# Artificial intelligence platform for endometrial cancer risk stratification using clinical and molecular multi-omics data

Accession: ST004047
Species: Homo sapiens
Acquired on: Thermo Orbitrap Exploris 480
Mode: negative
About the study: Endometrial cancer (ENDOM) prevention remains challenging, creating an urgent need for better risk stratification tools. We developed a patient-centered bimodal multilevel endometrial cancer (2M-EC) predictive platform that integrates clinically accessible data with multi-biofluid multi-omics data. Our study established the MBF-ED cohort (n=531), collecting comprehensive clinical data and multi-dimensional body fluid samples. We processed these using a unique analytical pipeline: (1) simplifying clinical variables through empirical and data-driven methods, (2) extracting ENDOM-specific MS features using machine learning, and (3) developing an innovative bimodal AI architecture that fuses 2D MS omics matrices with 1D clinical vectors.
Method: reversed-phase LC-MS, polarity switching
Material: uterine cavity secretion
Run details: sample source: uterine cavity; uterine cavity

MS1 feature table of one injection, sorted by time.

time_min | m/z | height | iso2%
9.52 | 846.567 | 1.1e6 | -
9.52 | 792.554 | 8.8e5 | -
9.52 | 674.183 | 8.5e5 | -
9.52 | 157.123 | 5.2e5 | -
9.52 | 1106.809 | 5.1e5 | -
9.52 | 434.229 | 4.9e5 | -
9.52 | 895.578 | 4.7e5 | -
9.52 | 828.564 | 4.6e5 | -
9.52 | 1116.835 | 4.6e5 | -
9.52 | 172.890 | 4.5e5 | -
9.52 | 194.883 | 4.2e5 | -
9.53 | 158.893 | 2.2e6 | -
9.53 | 241.217 | 2.1e6 | -
9.53 | 567.462 | 1.6e6 | -
9.53 | 644.381 | 1.1e6 | -
9.53 | 363.185 | 9.3e5 | -
9.53 | 237.126 | 8.6e5 | -
9.53 | 462.264 | 7.7e5 | -
9.53 | 87.314 | 6.2e5 | -
9.53 | 1107.815 | 5.8e5 | -
9.53 | 79.957 | 5.5e5 | -
9.53 | 355.285 | 5.3e5 | -
9.53 | 590.450 | 5.2e5 | -
9.53 | 461.363 | 4.8e5 | -
9.53 | 87.009 | 4.8e5 | -
9.53 | 636.447 | 4.6e5 | -
9.53 | 295.185 | 4.5e5 | -
9.53 | 313.175 | 4.1e5 | -
9.53 | 733.480 | 4.0e5 | -
9.53 | 322.224 | 3.8e5 | -
9.54 | 575.468 | 3.2e6 | -
9.54 | 855.586 | 3.0e6 | -
9.54 | 743.542 | 7.4e5 | -
9.54 | 520.408 | 7.4e5 | -
9.54 | 585.331 | 7.4e5 | -
9.54 | 103.040 | 5.7e5 | -
9.54 | 761.580 | 5.2e5 | -
9.54 | 769.554 | 4.8e5 | -
9.54 | 779.578 | 4.6e5 | -
9.54 | 943.735 | 4.1e5 | -
9.55 | 491.374 | 4.0e6 | -
9.55 | 227.202 | 2.3e6 | -
9.55 | 816.575 | 2.1e6 | -
9.55 | 698.513 | 1.6e6 | -
9.55 | 852.611 | 1.2e6 | -
9.55 | 165.041 | 9.1e5 | -
9.55 | 101.061 | 8.7e5 | -
9.55 | 609.473 | 7.9e5 | -
9.55 | 802.553 | 6.1e5 | -
9.55 | 475.283 | 5.8e5 | -
9.55 | 821.555 | 5.8e5 | -
9.55 | 131.071 | 5.3e5 | -
9.55 | 724.366 | 4.8e5 | -
9.55 | 254.221 | 4.3e5 | -
9.55 | 277.217 | 4.1e5 | -
9.56 | 490.295 | 2.7e6 | -
9.56 | 297.280 | 1.2e6 | -
9.56 | 199.170 | 1.2e6 | -
9.56 | 752.559 | 1.0e6 | -
9.56 | 295.228 | 1.0e6 | -
9.56 | 84.028 | 8.7e5 | -
9.56 | 713.351 | 8.0e5 | -
9.56 | 238.579 | 7.0e5 | -
9.56 | 337.274 | 4.0e5 | -
9.57 | 829.570 | 3.5e6 | 17
9.57 | 842.591 | 1.0e6 | -
9.57 | 656.474 | 9.1e5 | -
9.57 | 283.110 | 9.1e5 | -
9.57 | 345.243 | 5.8e5 | -
9.57 | 497.167 | 4.7e5 | -
9.57 | 158.967 | 4.7e5 | -
9.57 | 166.994 | 3.8e5 | -
9.58 | 489.277 | 2.2e6 | -
9.58 | 826.596 | 1.6e6 | -
9.58 | 248.581 | 1.5e6 | -
9.58 | 377.236 | 5.9e5 | -
9.58 | 233.931 | 3.7e5 | -
9.59 | 475.379 | 2.2e6 | -
9.59 | 360.258 | 1.9e6 | -
9.59 | 387.268 | 1.2e6 | -
9.59 | 441.395 | 1.2e6 | -
9.59 | 171.139 | 7.0e5 | -
9.59 | 421.369 | 6.9e5 | -
9.59 | 395.262 | 6.6e5 | -
9.59 | 389.309 | 6.1e5 | -
9.59 | 220.935 | 6.0e5 | -
9.59 | 569.477 | 4.0e5 | -
9.59 | 407.353 | 3.7e5 | -
9.61 | 393.374 | 1.4e6 | -
9.61 | 255.088 | 7.7e5 | -
9.61 | 697.356 | 5.9e5 | -
9.61 | 901.554 | 5.7e5 | -
9.62 | 126.905 | 1.8e6 | -
9.62 | 230.062 | 1.3e6 | -
9.62 | 437.364 | 8.6e5 | -
9.62 | 124.007 | 4.9e5 | -
9.63 | 521.421 | 2.8e6 | -
9.63 | 409.368 | 2.5e6 | -
9.63 | 897.595 | 9.1e5 | -
9.63 | 479.283 | 8.7e5 | -
